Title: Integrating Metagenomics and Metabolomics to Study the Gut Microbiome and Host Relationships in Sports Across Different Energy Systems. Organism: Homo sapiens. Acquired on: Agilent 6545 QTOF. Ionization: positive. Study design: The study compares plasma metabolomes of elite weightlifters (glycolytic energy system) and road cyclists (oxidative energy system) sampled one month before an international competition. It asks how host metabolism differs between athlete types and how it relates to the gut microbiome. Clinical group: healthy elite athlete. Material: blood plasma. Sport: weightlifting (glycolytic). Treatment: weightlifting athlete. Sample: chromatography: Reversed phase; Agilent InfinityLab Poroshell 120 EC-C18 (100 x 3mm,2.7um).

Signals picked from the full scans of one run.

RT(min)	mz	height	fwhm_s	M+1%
8.70	538.350	2.4e3	7	-
8.70	1073.599	2.1e3	10	-
8.70	1080.550	2.0e3	15	-
8.70	1088.429	2.0e3	13	170
8.70	1073.481	1.7e3	7	-
8.70	1000.754	1.5e3	6	-
8.72	1086.614	6.3e3	12	-
8.72	1073.173	5.4e3	7	171
8.72	81.938	4.8e3	23	-
8.72	355.264	4.7e3	4	-
8.72	1086.864	3.3e3	7	-
8.72	954.044	3.2e3	7	137
8.72	954.599	3.2e3	7	-
8.72	1088.802	3.0e3	9	-
8.72	1073.049	2.9e3	8	-
8.72	1086.981	2.8e3	9	-
8.72	1000.843	1.9e3	7	-
8.72	1083.919	1.7e3	9	-
8.72	1014.273	1.6e3	4	-
8.72	1048.166	1.3e3	9	-
8.72	1015.022	1.3e3	6	-
8.74	980.223	3.5e3	8	-
8.74	1096.677	1.7e3	14	-
8.74	1073.740	1.7e3	11	-
8.74	1098.929	1.5e3	7	-
8.75	236.238	2.8e3	3	-
8.75	1086.742	2.8e3	15	-
8.75	1096.429	1.6e3	20	83
8.75	244.264	1.3e3	6	-
8.77	1086.365	5.5e3	5	-
8.77	1096.555	1.8e3	15	78
8.77	1094.552	1.4e3	11	-
8.78	966.388	7.0e3	9	88
8.78	1087.245	6.5e3	10	74
8.78	1087.114	4.9e3	5	38
8.78	1094.178	2.6e3	17	-
8.78	1094.055	2.3e3	10	-
8.78	1090.182	2.3e3	9	-
8.78	386.290	2.2e3	5	-
8.78	1096.804	1.3e3	12	-
8.80	966.612	7.0e3	10	-
8.80	966.500	6.9e3	7	89
8.80	1087.497	6.2e3	7	-
8.80	1093.927	3.3e3	6	-
8.80	121.039	2.8e3	5	-
8.80	952.050	2.8e3	5	117
8.80	1090.056	2.6e3	13	-
8.80	93.034	2.5e3	5	-
8.80	1088.008	2.5e3	7	-
8.80	952.607	2.4e3	9	-
8.80	1094.427	2.1e3	10	-
8.80	1072.178	2.1e3	8	-
8.80	1077.916	2.1e3	6	-
8.80	1089.928	1.9e3	6	97
8.80	1094.292	1.7e3	9	68
8.80	966.556	1.7e3	8	-
8.80	972.489	1.5e3	6	-
8.80	1094.676	1.4e3	5	-
8.82	1070.929	8.6e3	9	197
8.82	1070.803	5.8e3	6	-
8.82	952.270	4.7e3	6	-
8.82	1071.486	3.3e3	10	-
8.82	1071.368	3.2e3	9	-
8.82	952.160	2.7e3	9	110
8.82	1094.307	2.4e3	7	-
8.82	1089.809	1.6e3	14	106
8.82	1091.680	1.5e3	11	-
8.82	1071.981	1.4e3	12	-
8.82	966.667	1.3e3	8	182
8.83	1071.806	7.3e3	8	-
8.83	966.948	3.4e3	10	-
8.83	1071.605	3.1e3	9	148
8.83	200.237	1.6e3	8	-
8.83	1070.675	1.5e3	11	-
8.85	456.333	5.5e3	3	-
8.85	1058.548	2.7e3	8	-
8.85	440.279	2.0e3	3	-
8.85	75.974	1.3e3	22	-
8.87	339.268	3.1e3	4	-
8.87	1058.674	2.6e3	7	-
8.87	109.101	2.2e3	11	-
8.87	302.216	2.0e3	4	-
8.87	207.174	1.5e3	13	-
8.88	450.321	2.8e3	4	-
8.88	222.113	1.4e3	38	-
8.90	1058.795	2.0e3	11	-
8.90	1082.681	1.8e3	11	157
8.90	1082.813	1.6e3	20	141
8.90	1083.439	1.4e3	14	-
8.90	105.070	1.3e3	14	-
8.92	1082.936	4.0e3	9	-
8.92	718.279	2.5e3	3	-
8.92	1058.418	2.4e3	10	74
8.92	250.029	1.5e3	5	-
8.92	1074.416	1.3e3	14	-
8.93	1083.065	4.5e3	7	-
8.93	235.006	3.7e3	6	-
8.93	270.280	3.5e3	4	-
8.93	1067.056	2.2e3	8	-
8.93	223.005	2.2e3	6	-
